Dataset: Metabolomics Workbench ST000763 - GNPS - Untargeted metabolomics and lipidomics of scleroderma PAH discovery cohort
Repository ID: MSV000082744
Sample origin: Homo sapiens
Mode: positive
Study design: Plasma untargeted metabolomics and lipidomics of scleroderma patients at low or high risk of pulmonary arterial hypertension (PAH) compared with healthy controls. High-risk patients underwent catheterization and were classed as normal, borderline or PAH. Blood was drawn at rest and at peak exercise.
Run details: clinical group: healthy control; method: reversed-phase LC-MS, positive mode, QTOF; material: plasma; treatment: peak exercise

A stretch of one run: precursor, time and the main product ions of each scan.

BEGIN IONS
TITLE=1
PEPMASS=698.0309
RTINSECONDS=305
492.4720 5
514.4557 74
515.4615 44
638.1528 6
638.4514 100
639.4506 87
698.0240 22
END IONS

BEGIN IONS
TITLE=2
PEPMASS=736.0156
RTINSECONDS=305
184.0735 19
514.4674 22
638.4625 35
675.5467 21
676.5460 19
677.5513 52
697.5250 83
698.5101 24
706.0116 36
736.0218 100
END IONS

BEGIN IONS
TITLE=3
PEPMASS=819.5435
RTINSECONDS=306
577.2621 5
578.2882 5
616.1702 17
633.3390 6
634.3338 11
689.3947 14
690.3921 16
690.4137 19
746.4564 14
819.5514 100
END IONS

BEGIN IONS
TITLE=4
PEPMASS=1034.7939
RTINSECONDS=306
514.4557 6
638.4502 15
697.5256 100
698.5273 16
1034.7977 57
END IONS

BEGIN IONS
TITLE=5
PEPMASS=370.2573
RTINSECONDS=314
100.1132 3
118.9202 4
162.9465 19
184.0721 2
222.0188 8
262.2504 11
353.1914 6
353.3401 5
361.2508 15
370.2555 100
END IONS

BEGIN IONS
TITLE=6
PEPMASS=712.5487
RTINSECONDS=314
184.0725 38
540.4722 24
664.4691 36
701.5583 100
702.5519 4
702.5751 4
END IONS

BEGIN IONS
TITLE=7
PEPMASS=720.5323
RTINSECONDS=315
100.1122 7
184.0714 6
500.4800 7
518.4923 7
621.3458 96
691.0004 5
720.5316 100
END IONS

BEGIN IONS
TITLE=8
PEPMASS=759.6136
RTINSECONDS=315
184.0730 25
701.5585 100
759.6062 22
END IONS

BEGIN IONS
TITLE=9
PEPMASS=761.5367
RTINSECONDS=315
184.0727 24
185.0762 7
219.1741 45
632.3333 17
688.3930 21
702.5649 13
703.5646 100
723.5360 14
731.5228 10
744.4571 15
END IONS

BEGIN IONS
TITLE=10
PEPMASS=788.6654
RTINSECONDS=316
184.0727 26
701.5585 100
730.5292 6
END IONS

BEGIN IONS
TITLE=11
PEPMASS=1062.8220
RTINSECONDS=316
184.0728 11
540.4830 5
664.4728 21
701.5582 79
723.5421 100
724.5486 14
900.6365 7
1062.8289 43
END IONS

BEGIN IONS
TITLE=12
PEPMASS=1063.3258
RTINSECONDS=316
184.0725 12
540.4699 6
673.3489 8
701.5602 90
702.5593 32
723.5377 62
724.5414 52
725.5486 19
1001.4966 10
1063.3158 100
END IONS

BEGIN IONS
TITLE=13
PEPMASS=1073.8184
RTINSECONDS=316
664.4595 11
723.5387 100
724.5450 11
1073.8156 72
END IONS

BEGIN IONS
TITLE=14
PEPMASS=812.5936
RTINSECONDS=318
184.0727 12
727.5103 5
754.5363 100
812.5947 40
END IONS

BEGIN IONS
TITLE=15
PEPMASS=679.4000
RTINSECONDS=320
59.0626 6
184.0730 16
185.0768 4
186.0791 2
619.1844 2
621.3438 7
679.3942 100
END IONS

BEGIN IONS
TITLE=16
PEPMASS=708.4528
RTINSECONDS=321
88.1140 68
184.0733 6
593.5132 5
621.3446 100
649.5002 11
704.5304 4
END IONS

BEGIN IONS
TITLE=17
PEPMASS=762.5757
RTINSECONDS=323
184.0725 15
704.5215 100
762.5758 42
END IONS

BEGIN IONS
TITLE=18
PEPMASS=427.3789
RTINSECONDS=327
100.1128 14
139.1117 19
185.1179 64
297.2376 21
315.1758 9
315.2639 11
340.1994 9
410.1964 8
410.4337 20
427.3751 100
END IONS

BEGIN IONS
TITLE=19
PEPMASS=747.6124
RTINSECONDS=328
184.0732 56
689.5576 100
END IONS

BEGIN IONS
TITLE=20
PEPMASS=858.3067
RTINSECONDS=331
59.0620 9
100.1124 14
184.0742 22
593.4679 10
624.5179 12
730.5375 49
752.5119 12
776.5271 76
800.5775 14
858.3102 100
END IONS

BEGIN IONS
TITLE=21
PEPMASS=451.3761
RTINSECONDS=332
163.0737 9
165.0876 9
177.0882 12
265.1827 10
321.2473 10
352.3566 100
391.3190 15
409.3273 32
409.3546 9
451.3741 78
END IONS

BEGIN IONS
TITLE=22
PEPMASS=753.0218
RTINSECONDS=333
146.9811 16
184.0707 6
547.4568 7
547.4757 18
548.4718 17
569.4510 91
570.4545 40
693.4489 100
694.4498 71
753.0216 39
END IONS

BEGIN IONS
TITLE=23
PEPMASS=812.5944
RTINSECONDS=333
184.0725 15
626.5233 5
627.5255 14
752.5145 6
754.5353 100
END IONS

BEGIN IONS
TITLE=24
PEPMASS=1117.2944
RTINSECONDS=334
693.4351 5
693.4611 12
726.5768 12
730.5606 10
737.5585 10
750.5684 17
752.4907 23
752.5307 100
753.5232 19
1117.2991 63
END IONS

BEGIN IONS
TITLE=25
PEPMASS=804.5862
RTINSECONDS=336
184.0731 43
219.1743 94
220.1777 100
221.1806 46
222.1825 8
731.4720 5
745.4671 4
787.5339 39
END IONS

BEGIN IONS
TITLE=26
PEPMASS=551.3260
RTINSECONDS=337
327.0762 24
383.1408 37
439.2021 97
495.2643 62
551.3333 100
END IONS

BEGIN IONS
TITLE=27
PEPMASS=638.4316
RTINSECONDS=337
88.1132 8
335.1807 5
453.1282 5
509.1859 20
565.2496 15
621.3098 100
638.4285 52
END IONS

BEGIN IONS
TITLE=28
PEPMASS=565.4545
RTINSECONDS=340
59.0632 20
429.3749 20
489.3920 49
547.4381 5
565.4561 100
END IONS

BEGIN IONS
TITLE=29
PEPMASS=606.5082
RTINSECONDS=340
177.0923 4
405.3716 5
429.3727 38
489.3922 100
606.5106 13
END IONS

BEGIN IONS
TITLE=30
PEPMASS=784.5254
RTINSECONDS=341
184.0731 90
185.0771 6
186.0772 10
219.1741 100
601.5165 5
726.5576 7
766.5406 8
778.5430 7
END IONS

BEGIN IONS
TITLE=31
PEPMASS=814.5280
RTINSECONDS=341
184.0733 12
756.5530 100
END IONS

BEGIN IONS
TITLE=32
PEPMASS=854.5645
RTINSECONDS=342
184.0731 5
577.5186 100
837.5460 13
854.5596 86
END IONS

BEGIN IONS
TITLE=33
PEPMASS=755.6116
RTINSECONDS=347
184.0728 100
185.0769 15
703.5742 6
705.5731 4
725.5451 21
726.0521 5
726.5586 7
730.5352 4
END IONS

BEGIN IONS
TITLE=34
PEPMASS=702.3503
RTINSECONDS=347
184.0730 100
308.2846 4
308.3019 4
END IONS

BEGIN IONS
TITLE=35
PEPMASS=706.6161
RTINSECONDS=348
184.0735 100
185.0766 35
186.0777 28
187.0805 4
688.5673 4
END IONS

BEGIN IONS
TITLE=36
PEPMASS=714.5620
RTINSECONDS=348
184.0731 34
542.4916 12
573.4853 57
666.4808 29
703.5696 100
704.5814 9
END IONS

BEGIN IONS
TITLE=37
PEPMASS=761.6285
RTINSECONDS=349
184.0730 24
703.5730 100
END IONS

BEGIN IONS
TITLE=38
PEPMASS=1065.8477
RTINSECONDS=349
184.0740 14
542.4792 4
666.4808 9
703.5745 100
704.5825 17
725.5566 83
782.5675 9
784.5714 5
1065.8528 44
END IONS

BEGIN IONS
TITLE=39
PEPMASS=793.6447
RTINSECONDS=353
184.0729 34
621.4854 8
706.5361 100
745.4774 11
782.5640 96
783.5706 9
793.6365 7
END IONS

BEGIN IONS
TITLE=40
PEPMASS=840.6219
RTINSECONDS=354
184.0737 11
782.5688 100
840.6191 22
END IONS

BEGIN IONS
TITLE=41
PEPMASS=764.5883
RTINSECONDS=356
184.0726 20
337.2734 8
623.5013 100
706.5356 30
END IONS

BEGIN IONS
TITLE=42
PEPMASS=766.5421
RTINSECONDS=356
184.0724 4
561.4847 2
577.5185 5
583.4659 8
623.4955 1
624.5059 2
625.5070 11
707.4565 11
708.5446 2
766.5352 100
END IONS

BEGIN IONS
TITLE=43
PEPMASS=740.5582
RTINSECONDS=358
184.0730 11
557.5073 3
599.5036 59
681.4990 6
740.5511 100
END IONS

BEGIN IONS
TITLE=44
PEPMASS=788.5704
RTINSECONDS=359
184.0736 9
599.5042 2
603.5344 38
605.5057 3
647.4987 4
729.4731 2
730.5930 15
788.5594 100
END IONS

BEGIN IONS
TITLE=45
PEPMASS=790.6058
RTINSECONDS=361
184.0734 14
732.5531 100
790.5989 27
END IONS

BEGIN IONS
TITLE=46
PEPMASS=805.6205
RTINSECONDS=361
184.0730 100
600.5054 10
621.4792 15
622.4866 47
645.4946 5
732.5598 15
745.4677 9
746.4772 46
782.5700 42
788.5678 7
END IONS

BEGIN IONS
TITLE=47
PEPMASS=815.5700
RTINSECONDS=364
184.0731 21
806.5684 100
807.5719 94
808.5743 9
815.5619 13
END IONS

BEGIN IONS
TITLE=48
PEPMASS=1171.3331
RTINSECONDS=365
717.5928 14
727.5734 14
728.5724 14
732.5604 16
770.5637 18
783.5886 13
804.5481 21
806.5722 55
828.5515 31
1171.3363 100
END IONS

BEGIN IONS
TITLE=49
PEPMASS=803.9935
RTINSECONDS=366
184.0727 73
185.0760 9
621.4871 49
745.4760 49
758.5725 10
782.5656 100
783.5697 79
784.5745 37
END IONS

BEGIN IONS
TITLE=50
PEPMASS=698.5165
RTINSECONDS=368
119.0857 17
547.3950 5
681.4691 100
END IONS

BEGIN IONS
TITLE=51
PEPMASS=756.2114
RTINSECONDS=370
125.0015 9
184.0733 100
185.0747 7
500.3102 5
754.1298 8
END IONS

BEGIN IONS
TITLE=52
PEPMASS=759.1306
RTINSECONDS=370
86.0977 4
124.9998 9
184.0725 100
185.0751 10
END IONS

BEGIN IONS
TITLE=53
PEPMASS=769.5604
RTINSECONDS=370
184.0730 21
597.4871 11
721.4796 13
758.5684 100
759.5712 14
761.5821 5
END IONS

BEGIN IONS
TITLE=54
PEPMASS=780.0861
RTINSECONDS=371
184.0721 54
185.0757 7
575.4984 9
597.4790 42
721.4727 60
758.5674 56
759.5682 100
760.5776 40
END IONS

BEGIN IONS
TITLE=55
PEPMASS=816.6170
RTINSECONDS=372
184.0731 14
758.5679 100
816.6152 24
END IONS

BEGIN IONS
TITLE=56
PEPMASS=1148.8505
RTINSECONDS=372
184.0730 9
721.4727 8
722.4789 5
758.5653 83
759.5674 41
780.5510 100
781.5502 55
782.5660 7
1148.8386 39
END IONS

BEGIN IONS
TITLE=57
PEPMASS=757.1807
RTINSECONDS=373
124.9980 4
184.0736 100
185.0775 12
END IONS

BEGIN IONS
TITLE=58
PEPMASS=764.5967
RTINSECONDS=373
579.5351 68
623.5036 100
END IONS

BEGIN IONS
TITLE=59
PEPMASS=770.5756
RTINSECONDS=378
184.0730 17
579.5352 4
580.5347 6
581.5394 30
753.5541 3
770.5696 100
END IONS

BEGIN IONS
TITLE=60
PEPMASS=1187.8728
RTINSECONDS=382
184.0739 9
747.5006 12
772.5831 9
773.5864 6
784.5842 95
785.5860 48
806.5662 100
807.5644 66
808.5876 5
1187.8616 48
END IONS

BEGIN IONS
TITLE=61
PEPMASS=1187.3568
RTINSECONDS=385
184.0731 8
747.4902 5
772.5836 23
784.5815 100
785.5874 13
806.5613 89
807.5707 10
808.5775 6
1187.3477 42
END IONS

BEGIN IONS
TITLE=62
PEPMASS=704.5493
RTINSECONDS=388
184.0724 69
185.0785 5
563.4995 100
END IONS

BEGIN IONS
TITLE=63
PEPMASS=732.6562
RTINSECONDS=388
125.0000 6
184.0727 100
185.0757 41
714.5966 13
730.2704 5
END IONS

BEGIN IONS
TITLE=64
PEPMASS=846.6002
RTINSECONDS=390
184.0736 12
705.4799 2
758.5685 4
759.5677 14
764.5530 10
773.5989 1
786.4750 8
787.4586 1
788.6081 1
846.5982 100
END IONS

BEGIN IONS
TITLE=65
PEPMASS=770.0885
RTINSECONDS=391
184.0734 100
185.0763 17
END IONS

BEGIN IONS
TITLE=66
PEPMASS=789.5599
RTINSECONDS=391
184.0733 38
604.5356 7
648.5057 4
730.4850 17
731.6048 30
768.5942 2
771.6279 5
772.5812 8
784.5799 8
789.5578 100
END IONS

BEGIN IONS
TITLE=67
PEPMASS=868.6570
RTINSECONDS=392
184.0729 13
768.5856 15
769.5927 15
810.5986 100
868.6506 29
END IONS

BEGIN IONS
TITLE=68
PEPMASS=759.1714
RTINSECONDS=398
184.0731 100
185.0758 16
END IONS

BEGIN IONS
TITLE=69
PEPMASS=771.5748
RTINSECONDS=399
184.0734 100
185.0762 16
599.5001 5
723.4940 7
760.5833 48
761.5893 4
END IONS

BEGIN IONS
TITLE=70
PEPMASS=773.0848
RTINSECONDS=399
184.0731 100
185.0762 17
186.0771 5
725.5076 6
760.5847 34
761.5909 40
762.5894 32
763.5904 12
768.5952 14
773.0782 16
END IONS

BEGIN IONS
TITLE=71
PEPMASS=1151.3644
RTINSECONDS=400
184.0721 8
760.5864 95
761.5872 15
782.5659 100
783.5687 14
1151.3572 35
END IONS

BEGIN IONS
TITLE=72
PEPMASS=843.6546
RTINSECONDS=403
184.0734 31
658.5826 6
660.5343 8
756.5844 12
760.5858 100
784.5325 30
785.5880 40
834.6034 46
835.6030 47
836.6088 7
END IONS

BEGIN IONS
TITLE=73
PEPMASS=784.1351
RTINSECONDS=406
184.0732 100
END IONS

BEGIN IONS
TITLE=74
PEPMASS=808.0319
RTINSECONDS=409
146.9819 5
184.0724 52
185.0736 6
465.2342 5
603.5354 13
625.5148 63
749.5044 89
786.5949 88
787.6017 100
788.6060 47
END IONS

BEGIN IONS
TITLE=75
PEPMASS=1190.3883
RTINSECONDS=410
184.0725 5
749.5037 7
786.5958 76
787.6009 8
808.5777 100
809.5799 11
1190.3779 30
END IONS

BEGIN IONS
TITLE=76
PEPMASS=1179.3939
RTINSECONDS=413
184.0739 7
786.5980 100
787.6034 13
END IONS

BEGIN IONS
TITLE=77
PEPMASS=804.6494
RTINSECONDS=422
184.0734 14
746.6044 100
804.6533 24
END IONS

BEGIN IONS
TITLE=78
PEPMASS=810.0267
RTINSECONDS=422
184.0737 100
626.5073 11
750.5016 8
783.6284 4
784.5947 6
785.5828 6
787.5997 7
789.6026 5
END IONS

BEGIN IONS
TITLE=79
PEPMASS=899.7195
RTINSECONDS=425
184.0726 9
800.6155 16
812.6125 100
END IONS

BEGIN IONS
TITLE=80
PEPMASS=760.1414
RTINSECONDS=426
184.0732 100
185.0754 6
END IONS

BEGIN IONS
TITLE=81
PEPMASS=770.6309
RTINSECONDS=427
184.0735 84
502.3294 5
629.5505 100
768.1367 4
END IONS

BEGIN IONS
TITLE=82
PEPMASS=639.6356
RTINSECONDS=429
88.1141 24
264.2673 16
282.2764 3
516.5121 4
534.5248 38
540.5390 4
552.5324 21
566.2526 2
622.3098 7
639.6317 100
END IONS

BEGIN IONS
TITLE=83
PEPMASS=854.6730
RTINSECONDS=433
184.0731 14
753.5617 10
796.6223 100
854.6753 45
END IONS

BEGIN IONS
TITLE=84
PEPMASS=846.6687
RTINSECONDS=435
184.0724 16
788.6137 100
END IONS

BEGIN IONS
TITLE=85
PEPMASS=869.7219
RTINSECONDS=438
184.0741 17
811.6666 100
813.6203 8
END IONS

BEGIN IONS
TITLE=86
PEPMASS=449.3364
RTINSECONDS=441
59.0628 70
162.9464 6
250.2508 4
350.3422 26
410.3032 8
419.3096 51
449.3365 100
END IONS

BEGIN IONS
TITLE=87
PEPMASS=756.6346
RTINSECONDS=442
236.2380 20
264.2677 4
558.5565 11
576.5693 44
594.5817 6
615.5665 10
738.6226 100
756.6254 55
END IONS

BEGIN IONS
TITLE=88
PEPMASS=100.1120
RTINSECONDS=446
53.0426 4
55.0579 100
83.0874 79
100.1139 72
END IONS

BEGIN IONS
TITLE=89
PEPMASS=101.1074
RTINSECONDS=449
54.0453 11
55.0580 54
56.0613 100
59.0630 79
60.0479 6
84.0901 100
END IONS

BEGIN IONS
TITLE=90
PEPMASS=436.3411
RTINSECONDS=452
113.1315 4
149.0235 49
167.0330 8
261.1437 7
279.1628 12
357.9391 3
391.2829 64
436.3392 100
END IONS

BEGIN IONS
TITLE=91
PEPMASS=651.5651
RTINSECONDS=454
59.0633 26
100.1121 1
264.2688 5
284.2949 2
534.5280 13
552.5283 8
616.6011 3
633.4905 2
634.4429 1
651.5696 100
END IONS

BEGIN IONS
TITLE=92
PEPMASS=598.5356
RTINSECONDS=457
299.2580 42
311.2566 20
325.2806 10
327.2888 23
339.2918 51
563.4992 100
581.5123 7
598.5406 65
END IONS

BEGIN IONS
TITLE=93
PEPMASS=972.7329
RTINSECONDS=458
264.2693 11
612.6025 9
630.6128 77
648.6287 13
954.7178 85
972.7249 100
END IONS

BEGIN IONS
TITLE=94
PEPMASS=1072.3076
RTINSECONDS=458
341.0223 4
355.0709 13
371.0984 15
429.0801 5
445.1102 13
503.1039 3
519.1383 5
1037.2535 12
1037.2769 3
1072.3014 100
END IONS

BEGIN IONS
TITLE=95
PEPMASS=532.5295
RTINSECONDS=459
89.0604 6
115.0220 4
143.0164 21
151.0961 36
329.2151 19
333.3026 5
515.4130 100
532.5322 87
END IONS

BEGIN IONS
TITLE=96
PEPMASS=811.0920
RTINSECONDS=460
184.0729 18
626.5707 10
626.5945 8
627.5863 75
628.5739 5
750.5717 17
751.5789 100
752.5926 7
787.6512 9
787.6913 5
END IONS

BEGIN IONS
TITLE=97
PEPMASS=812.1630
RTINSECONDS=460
184.0740 55
626.5869 11
750.5763 14
751.5800 19
777.5958 14
787.6640 66
788.6719 56
809.6489 100
810.6551 72
812.1595 49
END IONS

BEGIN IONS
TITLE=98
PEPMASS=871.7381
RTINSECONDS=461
184.0730 16
813.6832 100
871.7346 16
END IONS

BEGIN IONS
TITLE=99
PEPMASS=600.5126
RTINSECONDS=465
133.0859 3
327.2529 7
355.2844 27
383.3153 51
411.3451 17
415.2542 13
439.3786 36
467.4105 10
565.5125 10
600.5187 100
END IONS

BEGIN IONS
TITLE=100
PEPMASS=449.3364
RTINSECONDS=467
59.0629 57
350.3412 20
419.3125 4
419.3279 5
449.3392 100
END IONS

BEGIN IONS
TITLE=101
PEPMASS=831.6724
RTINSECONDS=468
184.0726 76
185.0761 20
186.0785 13
666.6173 8
773.6218 10
776.6174 12
790.6025 22
813.6838 100
814.6920 10
827.6970 89
END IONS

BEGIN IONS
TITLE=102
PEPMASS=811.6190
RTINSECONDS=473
184.0729 8
264.2686 14
265.2723 8
613.6117 10
630.6202 5
631.6213 40
649.6339 5
752.5904 6
793.6758 100
END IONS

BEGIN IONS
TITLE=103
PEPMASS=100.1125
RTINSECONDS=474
55.0578 100
83.0878 70
100.1146 67
END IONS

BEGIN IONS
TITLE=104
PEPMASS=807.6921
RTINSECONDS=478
184.0733 2
387.2889 1
388.2926 3
420.3241 2
421.3278 1
624.6223 4
666.5910 3
748.4907 1
748.6196 19
807.6862 100
END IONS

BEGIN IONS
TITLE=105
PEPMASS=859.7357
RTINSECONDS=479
184.0725 21
801.6818 100
END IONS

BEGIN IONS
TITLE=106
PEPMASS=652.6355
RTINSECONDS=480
59.0637 10
355.2851 31
379.2856 11
407.3163 11
435.3463 14
519.4413 11
547.4718 11
575.5020 7
617.5449 4
652.6299 100
END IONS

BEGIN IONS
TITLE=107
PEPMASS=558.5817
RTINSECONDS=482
88.1122 35
123.1144 5
168.1375 6
201.1280 5
229.1187 21
243.2119 8
311.2949 6
369.3520 100
541.4785 12
558.5796 80
END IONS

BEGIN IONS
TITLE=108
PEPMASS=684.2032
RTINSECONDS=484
147.0663 2
207.0319 3
221.0819 4
267.0001 3
281.0493 2
341.0158 13
355.0687 10
400.9818 2
429.0873 21
684.1993 100
END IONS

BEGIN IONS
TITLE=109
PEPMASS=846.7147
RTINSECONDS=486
100.1131 25
184.0727 38
547.4066 9
661.6116 38
759.5689 18
759.6135 12
787.5590 16
788.6143 100
788.6761 8
838.6803 9
END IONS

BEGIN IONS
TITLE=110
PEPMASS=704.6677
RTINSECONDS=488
59.0632 9
100.1129 2
184.0702 21
185.0761 4
317.2141 6
336.2267 2
369.3563 4
370.3556 5
605.6196 9
704.6648 100
END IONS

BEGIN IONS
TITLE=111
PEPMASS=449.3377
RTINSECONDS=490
59.0634 61
206.0436 3
350.3404 19
410.3340 10
419.3335 12
449.3370 100
END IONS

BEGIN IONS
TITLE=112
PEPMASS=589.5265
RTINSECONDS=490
59.0620 88
369.3748 34
370.3569 100
529.2797 16
572.4750 17
END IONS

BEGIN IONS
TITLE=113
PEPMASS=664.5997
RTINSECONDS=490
264.2679 23
337.2759 9
339.2887 19
365.3060 10
367.3211 8
628.6006 21
629.5472 49
646.6136 100
647.5552 14
664.5930 69
END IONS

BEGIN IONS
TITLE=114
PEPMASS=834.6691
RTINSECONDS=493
184.0734 7
361.2747 100
474.3700 92
484.2806 11
632.6354 5
693.6179 70
805.1327 7
816.6193 6
END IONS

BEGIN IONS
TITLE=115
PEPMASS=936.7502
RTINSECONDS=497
184.0729 6
851.6941 14
878.6949 100
936.7467 28
END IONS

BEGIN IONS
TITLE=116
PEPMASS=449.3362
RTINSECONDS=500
59.0634 69
350.3431 23
449.3427 100
END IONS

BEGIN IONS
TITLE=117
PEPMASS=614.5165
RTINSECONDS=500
313.2741 45
327.2891 11
341.3050 49
579.5339 100
597.5455 6
END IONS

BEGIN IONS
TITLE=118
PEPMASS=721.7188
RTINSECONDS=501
88.1134 8
264.2690 21
586.5930 8
604.6033 100
616.6029 10
622.6096 39
634.6139 4
721.7141 59
END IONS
